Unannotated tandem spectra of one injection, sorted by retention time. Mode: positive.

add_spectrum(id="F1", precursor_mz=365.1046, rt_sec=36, peak_list=[(365.1050, 1000), (347.0919, 111), (305.0873, 90), (167.0838, 76), (181.0975, 71), (220.1190, 64), (173.1244, 61), (130.0849, 59), (350.1773, 59), (84.0810, 57), (211.1091, 56), (276.0400, 53), (203.0565, 50), (185.0422, 50), (252.9971, 50), (278.0020, 49), (184.0035, 47), (318.2288, 47), (164.0910, 46), (362.1366, 45), (128.9853, 44), (148.9910, 44)])

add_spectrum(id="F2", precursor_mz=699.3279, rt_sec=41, peak_list=[(357.2126, 1000), (240.1340, 325), (163.0610, 296), (358.2158, 246), (258.1456, 118), (129.1024, 112), (325.1146, 83), (359.2125, 71), (339.2036, 64), (118.0852, 63), (127.0387, 62), (311.2072, 61), (321.1942, 52), (130.1060, 52), (241.1344, 48), (195.1123, 39), (84.0812, 39), (340.1990, 38), (229.1582, 36), (473.8737, 36), (201.0731, 35), (357.2785, 35)])

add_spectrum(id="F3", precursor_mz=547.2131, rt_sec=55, peak_list=[(188.0708, 1000), (189.0738, 255), (205.0984, 229), (146.0599, 139), (159.0914, 62), (118.0669, 39), (206.1023, 37), (144.0819, 31)])

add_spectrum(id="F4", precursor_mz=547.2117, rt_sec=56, peak_list=[(188.0710, 1000), (205.0977, 214), (146.0609, 193), (189.0765, 96), (147.0624, 82), (190.0771, 75), (159.0901, 64), (152.0599, 48), (192.0192, 47), (155.0892, 44), (207.0162, 44), (59.0645, 42), (186.0720, 41), (187.9940, 41), (244.9768, 41), (115.9640, 39), (132.0831, 39), (170.0611, 39), (201.1183, 39), (276.0036, 39), (144.0844, 38), (145.0526, 38)])

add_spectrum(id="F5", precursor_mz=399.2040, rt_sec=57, peak_list=[(136.0752, 1000), (129.1026, 337), (265.1142, 258), (316.1474, 240), (373.1784, 211), (200.1382, 209), (119.0501, 205), (120.0659, 205), (199.0745, 196), (272.1251, 187), (309.1538, 181), (137.0804, 179), (188.0740, 174), (315.1680, 174), (84.0833, 172), (270.1417, 163), (369.2082, 163), (326.1353, 159), (327.1612, 159), (283.1281, 148), (84.0470, 146), (371.2339, 143)])

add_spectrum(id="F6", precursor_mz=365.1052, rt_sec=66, peak_list=[(365.1050, 1000), (136.0812, 167), (347.1000, 118), (174.9022, 109), (262.9033, 93), (99.0946, 90), (143.0389, 89), (182.1609, 89), (106.0719, 86), (120.0604, 86), (149.0152, 86), (217.0802, 85), (83.9269, 82), (207.9782, 79), (260.9826, 78), (127.0373, 77), (169.0242, 75), (203.0525, 75), (314.8758, 75), (199.0095, 74), (300.9622, 74), (129.1004, 73)])

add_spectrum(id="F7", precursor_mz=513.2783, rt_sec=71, peak_list=[(400.1937, 1000), (513.2780, 987), (268.1417, 468), (401.1938, 297), (366.1377, 225), (181.1015, 213), (286.1523, 200), (311.1783, 173), (251.1180, 159), (246.1529, 151), (141.0995, 143), (383.1672, 134), (200.1441, 124), (382.1756, 123), (252.1157, 120), (133.0636, 119), (208.1057, 118), (354.1849, 115), (511.1642, 115), (183.1067, 111), (226.1307, 111), (209.0939, 101)])

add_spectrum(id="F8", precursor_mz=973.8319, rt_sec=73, peak_list=[(274.0927, 1000), (204.0869, 633), (292.0999, 410), (366.1366, 397), (495.1872, 222), (657.2339, 153), (167.0333, 115), (256.0840, 113), (716.2590, 113), (615.1244, 112), (291.7978, 103), (366.1041, 103), (400.0935, 102), (215.0614, 98), (477.1812, 98), (681.0889, 98), (949.0166, 97), (657.3677, 95), (92.0510, 93), (749.8628, 93), (903.7871, 93), (139.0515, 90)])

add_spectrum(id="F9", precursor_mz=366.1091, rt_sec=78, peak_list=[(280.1875, 1000), (279.9380, 903), (366.1106, 903), (251.9204, 866), (273.9274, 842), (306.0952, 830), (154.9358, 817), (203.0525, 817), (217.1919, 781), (226.1115, 756), (136.0745, 744), (305.0771, 719), (341.2295, 707), (238.1309, 671), (289.8694, 659), (143.0296, 646), (324.8734, 646), (185.0447, 610), (247.9012, 586), (326.8506, 586), (227.8845, 573), (210.9159, 561)])

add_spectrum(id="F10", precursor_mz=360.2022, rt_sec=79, peak_list=[(102.0906, 1000), (360.2006, 415), (123.1155, 234), (128.1074, 147), (159.0289, 129), (145.0504, 119), (85.0287, 118), (127.0408, 106), (91.0370, 88), (109.0314, 75), (163.0622, 73), (95.0837, 68), (121.1035, 65), (103.0942, 63), (84.0848, 60), (81.0695, 51), (131.0048, 48), (79.0549, 45), (99.0446, 45), (115.0378, 45), (77.0393, 44), (166.0269, 44)])

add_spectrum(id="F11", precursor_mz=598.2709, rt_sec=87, peak_list=[(136.0760, 1000), (298.1402, 933), (283.1288, 707), (199.0717, 653), (217.0823, 623), (144.0663, 318), (316.1505, 289), (265.1187, 287), (189.0865, 259), (270.1425, 255), (235.1443, 223), (299.1414, 207), (288.1538, 205), (364.1842, 184), (190.0916, 151), (137.0770, 147), (238.1062, 140), (580.2592, 129), (145.0647, 119), (183.1122, 107), (380.1500, 101), (218.0764, 99)])

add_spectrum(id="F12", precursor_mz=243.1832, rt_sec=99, peak_list=[(102.0916, 1000), (123.1168, 272), (84.0811, 142), (128.1092, 93), (103.0965, 82), (81.0714, 44), (124.1194, 40), (95.0847, 38), (184.1685, 33), (121.1008, 31), (101.0221, 31)])

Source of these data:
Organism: Homo sapiens
MS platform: maXis
Run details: material: breast milk; method: RPLC positive mode, maXis impact HD
Study: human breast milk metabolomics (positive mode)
